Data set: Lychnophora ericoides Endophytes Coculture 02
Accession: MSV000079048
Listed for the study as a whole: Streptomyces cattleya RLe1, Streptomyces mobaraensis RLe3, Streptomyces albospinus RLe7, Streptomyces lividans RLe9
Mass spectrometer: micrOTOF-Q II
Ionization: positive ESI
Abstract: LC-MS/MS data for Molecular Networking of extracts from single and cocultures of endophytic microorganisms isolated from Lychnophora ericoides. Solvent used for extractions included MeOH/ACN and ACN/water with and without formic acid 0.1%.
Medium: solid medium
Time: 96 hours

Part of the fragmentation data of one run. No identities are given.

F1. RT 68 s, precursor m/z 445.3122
223.1619	5
255.1764	4
353.2567	19
354.2594	5
395.2793	68
396.2795	15
409.2912	5
413.2893	100
414.2908	26
415.2932	3
427.3016	9
445.3118	14

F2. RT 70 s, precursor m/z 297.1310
219.1042	30
276.9097	24
279.1252	100
295.1206	31

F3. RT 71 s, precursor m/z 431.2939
141.1215	3
181.1421	4
223.1599	5
255.1742	6
257.1667	4
353.2563	24
354.2609	5
395.2784	63
396.2806	17
413.2878	100
414.2911	23
415.2902	4
429.2824	28
431.2960	16

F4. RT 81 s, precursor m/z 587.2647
235.0978	25
236.0999	4
279.1222	7
287.1747	4
295.1171	35
296.1172	6
297.1323	100
298.1372	16
313.1268	57
314.1272	12

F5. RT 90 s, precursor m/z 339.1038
209.1242	7
251.0636	10
253.0843	10
261.0790	100
262.0810	15
263.0654	9
269.0732	6
277.1036	7
279.0929	10
281.0883	5
287.0844	6
294.9267	7
297.1347	47
298.1353	9
303.1290	9
312.9381	9
313.0981	6
321.0961	14

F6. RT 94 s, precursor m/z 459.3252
223.1634	3
269.1916	4
367.2740	19
368.2768	4
409.2934	56
410.2969	15
427.3036	100
428.3054	27
459.3292	11

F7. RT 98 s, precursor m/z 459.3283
212.1825	4
237.1770	4
269.1896	4
367.2730	17
368.2743	4
409.2947	56
410.2953	14
427.3050	100
428.3052	26
429.3050	3
459.3295	12

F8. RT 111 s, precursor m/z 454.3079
141.1212	2
156.1161	4
169.1135	2
212.1767	3
237.1730	5
269.1970	5
282.1962	32
283.1924	3
299.2233	3
367.2721	10
409.2905	32
410.2912	3
412.2881	2
423.3043	7
427.3022	60
428.3059	4
441.3202	8
454.3130	100

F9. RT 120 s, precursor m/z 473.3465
170.1240	3
195.1566	6
212.1810	5
237.1750	5
255.1855	4
283.2042	4
381.2842	16
382.2861	3
423.3059	58
424.3085	13
441.3174	100
442.3181	24
443.3203	3
473.3398	13

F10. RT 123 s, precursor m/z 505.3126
136.0809	7
145.1057	7
220.1319	6
240.1408	5
248.1288	6
310.0935	5
341.1343	5
407.1587	8
445.2757	7
487.2987	26
488.3093	9
501.2640	55
502.2693	100
503.2745	32
505.3096	28

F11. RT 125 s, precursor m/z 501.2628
254.1548	2
341.1835	3
481.2396	13
482.2401	4
499.2490	60
501.2635	100

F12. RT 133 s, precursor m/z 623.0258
245.9422	15
267.9462	11
269.9395	16
287.9503	14
289.9470	19
290.9317	12
329.9612	12
331.9572	35
351.9643	17
393.9715	31
413.9773	21
415.9725	18
455.9879	23
475.9924	30
477.9877	36
540.0048	92
558.0173	31
623.0323	100

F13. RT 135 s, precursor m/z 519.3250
136.0873	5
212.1798	4
220.1388	13
248.1357	10
255.1876	3
361.2187	3
417.1390	3
454.2330	4
459.2943	15
460.2993	4
499.3033	3
500.2255	3
501.3159	100
502.3163	31
503.3243	4
517.2360	3
519.3260	58

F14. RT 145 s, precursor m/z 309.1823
154.0622	1
172.0725	2
184.0723	3
190.0801	2
196.1001	2
202.0814	4
211.0801	3
220.0912	3
222.1111	2
229.0964	2
247.1035	3
258.1435	2
263.1718	2
281.1547	2
291.1721	1
299.1649	4
300.1684	2
309.1800	100

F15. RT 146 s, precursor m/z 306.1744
154.0621	22
166.0607	15
172.0715	34
184.0706	43
190.0812	35
202.0812	56
204.0975	13
208.0949	17
211.0810	51
220.0886	48
222.1134	21
229.0927	67
247.1014	65
258.1411	30
281.1560	42
298.1359	21
299.1656	100
300.1674	13

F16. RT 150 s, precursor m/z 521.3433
204.1446	10
232.1381	13
241.1723	3
429.2830	16
430.2839	5
471.3052	47
472.3058	13
486.2577	8
487.2571	3
489.3152	100
490.3188	30
491.3221	5
518.2784	3
521.3416	25

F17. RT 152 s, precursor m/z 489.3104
181.1417	6
198.1640	11
204.1437	24
205.1459	7
232.1394	28
233.1437	7
240.1844	6
331.1993	5
368.8864	10
392.8335	7
410.8389	9
428.8501	15
429.2799	25
430.2888	7
446.8622	16
471.3055	100
472.3069	32
489.3134	48

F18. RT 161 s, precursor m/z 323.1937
210.1148	24
211.1180	5
245.8767	5
254.8825	7
267.0152	5
269.9167	4
290.8979	4
309.0241	5
323.1962	100

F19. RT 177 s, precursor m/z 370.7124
236.1397	23
253.1936	16
267.1045	39
285.1156	55
318.7083	17
321.7018	50
322.2007	16
322.6953	19
330.7082	100
331.2088	38
331.7007	37
339.7124	80
340.2134	28
340.7083	19
352.1917	16
361.7063	33
362.2075	15
370.7104	53

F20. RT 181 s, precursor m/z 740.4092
285.1185	13
287.1270	10
303.1264	10
314.1375	9
394.2051	67
395.2046	15
408.2177	13
412.2123	100
413.2133	31
426.2309	23
448.2783	7
449.2796	8
450.2931	12
622.3575	12
682.3664	11
736.4539	17
737.4536	19
738.4645	54

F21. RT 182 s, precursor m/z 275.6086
140.0481	5
180.9242	13
190.0789	7
198.0513	7
198.9344	31
200.0682	7
202.0309	6
208.0997	7
216.9478	16
218.0736	6
234.9533	100
235.9570	12
249.0794	7
251.1118	11
252.9640	37
258.0756	11
267.0941	17
269.1218	14

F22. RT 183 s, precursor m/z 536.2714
341.1835	5
500.2497	4
515.2544	9
515.7564	7
516.2581	5
518.2603	100
519.2632	23
520.2645	5
534.2473	4
536.2712	57

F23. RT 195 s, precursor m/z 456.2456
196.1016	8
210.1126	7
263.1778	23
264.1784	7
291.1670	5
309.1825	87
310.1835	15
396.8465	7
414.8498	11
456.2468	100

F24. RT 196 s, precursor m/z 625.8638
365.1956	12
393.9670	6
404.7518	7
413.9768	8
435.2313	5
455.9874	10
477.9898	6
478.9835	6
515.2643	6
540.0072	13
541.0107	6
558.0139	7
598.8434	7
607.8497	10
616.8615	8
622.0286	100
623.0319	93
624.0310	19

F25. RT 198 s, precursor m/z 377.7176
243.1446	16
267.1049	34
285.1145	42
287.1301	19
301.6859	38
310.6905	21
315.1244	22
325.7128	20
326.2135	13
337.7140	100
338.2149	38
338.7094	22
346.7207	99
347.2197	41
347.7157	22
368.7162	57
369.2144	14
377.7192	57

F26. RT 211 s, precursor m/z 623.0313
267.9455	13
269.9419	12
274.9373	12
287.9496	13
290.9303	13
291.9388	12
329.9621	20
331.9543	35
351.9641	17
393.9731	34
413.9760	19
415.9725	17
455.9854	23
475.9884	26
477.9878	31
540.0006	86
558.0130	30
623.0306	100

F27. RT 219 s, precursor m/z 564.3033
270.1156	3
355.1993	8
514.2647	5
532.2758	100
533.2784	32
534.2831	5
546.2941	4
564.3015	65

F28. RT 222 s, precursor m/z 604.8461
143.0935	31
155.0918	33
157.1061	50
158.1228	33
169.1064	37
181.1058	34
183.1219	31
190.1650	42
226.1819	49
306.2076	89
324.2186	84
342.2261	100
360.2333	33
374.2637	53
410.2860	53
439.2591	32
457.2726	48
554.3618	33

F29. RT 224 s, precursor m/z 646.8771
200.1442	4
201.1487	1
268.2033	2
283.1310	1
406.2620	1
507.7991	3
508.2986	2
540.3086	1
542.3408	2
560.3524	4
561.3518	2
573.8367	1
574.3509	2
637.8646	7
638.3666	4
638.8640	2
644.0057	1
646.8718	100

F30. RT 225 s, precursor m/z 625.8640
200.1444	24
232.1829	10
268.2062	52
294.2191	12
365.1931	10
379.7081	9
402.2590	23
452.3028	10
455.9874	10
470.3184	28
539.9973	18
540.3172	11
560.3511	13
596.3823	12
614.3967	9
622.0258	100
623.0304	71
624.0312	15

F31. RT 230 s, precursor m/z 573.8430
200.1459	9
201.1504	2
232.1820	3
268.2037	5
283.1340	3
341.7003	5
402.2579	3
434.7622	3
515.2736	7
516.2794	3
542.3434	3
551.8440	2
552.3551	2
560.3539	6
564.8348	11
565.3349	4
565.8393	2
573.8404	100

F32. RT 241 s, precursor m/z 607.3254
235.1165	11
277.1637	12
335.1696	17
392.1858	34
447.2294	10
482.1874	8
504.2523	17
535.2667	13
543.7819	42
544.2806	41
545.2357	13
563.2504	9
565.2280	10
598.8160	55
599.3170	45
599.8137	17
602.2634	17
607.3305	100

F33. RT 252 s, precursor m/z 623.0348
245.9422	15
269.9422	19
287.9507	15
289.9464	20
290.9327	15
329.9605	21
331.9563	31
351.9609	23
393.9702	36
413.9734	26
415.9715	19
455.9880	31
475.9924	38
477.9869	40
540.0067	93
541.0048	17
558.0134	38
623.0293	100

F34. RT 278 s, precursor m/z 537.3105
185.1049	3
192.0284	4
321.2361	4
349.2282	7
402.2203	14
434.2454	40
435.2463	12
450.2401	4
493.3177	100
494.3227	24
495.3199	8

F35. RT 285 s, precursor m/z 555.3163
185.1048	100
186.1101	38
187.1083	4
201.1033	3
402.2207	5
434.2480	12
493.3153	9
511.3314	49
512.3340	16
513.3337	7
555.3245	9

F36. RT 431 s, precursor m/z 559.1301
301.2138	7
559.1298	100

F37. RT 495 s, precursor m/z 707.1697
705.4737	3
707.1655	100

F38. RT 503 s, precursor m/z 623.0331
247.9349	16
274.9355	25
287.9504	19
289.9433	22
292.9295	14
311.2979	35
331.9610	17
340.3571	28
341.3563	13
351.9592	18
393.9722	37
413.9774	24
455.9830	29
475.9812	22
477.9879	34
540.0003	83
558.0121	45
623.0327	100

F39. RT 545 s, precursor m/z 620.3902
245.9421	26
247.9369	24
289.9353	24
340.3516	40
393.9677	28
413.9768	30
475.9947	45
477.9865	32
540.0012	88
550.4150	100
558.0156	49
576.3936	32
617.4290	37
618.4272	37

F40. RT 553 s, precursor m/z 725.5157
685.4304	100
686.4343	39
687.4410	8
702.1240	7
725.5089	41

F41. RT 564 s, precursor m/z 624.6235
289.9493	5
291.9434	4
311.2961	14
312.3067	5
331.9548	4
340.3617	23
341.3611	7
351.9621	4
393.9680	4
455.9778	6
475.9846	8
540.0059	13
558.0081	4
622.0298	100
623.0288	11
624.6304	25

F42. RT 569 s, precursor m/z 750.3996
693.3510	9
694.3544	5
695.3492	4
709.3825	100
710.3845	43
711.3796	50
712.3829	14
713.3856	3

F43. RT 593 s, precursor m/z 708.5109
383.1367	12
384.1467	9
439.2008	57
440.2003	10
495.2632	95
496.2653	39
497.2695	7
551.3224	71
552.3309	27
607.3882	100
608.3941	36
609.3951	6
663.4515	87
664.4564	38
665.4574	11
675.1906	5
706.4824	7

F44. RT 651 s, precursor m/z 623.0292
269.9386	14
274.9341	14
287.9526	10
289.9445	20
329.9589	11
331.9579	23
351.9605	11
393.9716	29
395.9704	10
413.9802	27
415.9781	17
455.9870	28
475.9955	29
477.9890	39
540.0055	94
541.0023	11
558.0170	29
623.0357	100

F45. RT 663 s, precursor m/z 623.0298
245.9439	11
269.9416	12
287.9471	18
289.9448	13
290.9296	11
291.9396	14
329.9607	13
331.9557	21
351.9599	15
393.9732	28
413.9778	14
415.9718	13
455.9859	25
475.9902	26
477.9879	25
540.0030	74
558.0135	26
623.0309	100

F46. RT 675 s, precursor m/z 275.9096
168.9332	4
180.9292	10
198.9376	39
199.9398	5
208.9284	5
216.9488	24
234.9584	100
235.9568	10
236.9582	8
252.9679	33

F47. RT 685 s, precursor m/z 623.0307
269.9457	11
287.9494	14
289.9434	18
290.9313	13
311.9523	13
331.9543	34
351.9607	16
352.9502	13
393.9709	35
413.9754	21
415.9708	16
455.9868	26
475.9927	28
477.9868	35
540.0034	88
541.0015	15
558.0138	33
623.0298	100
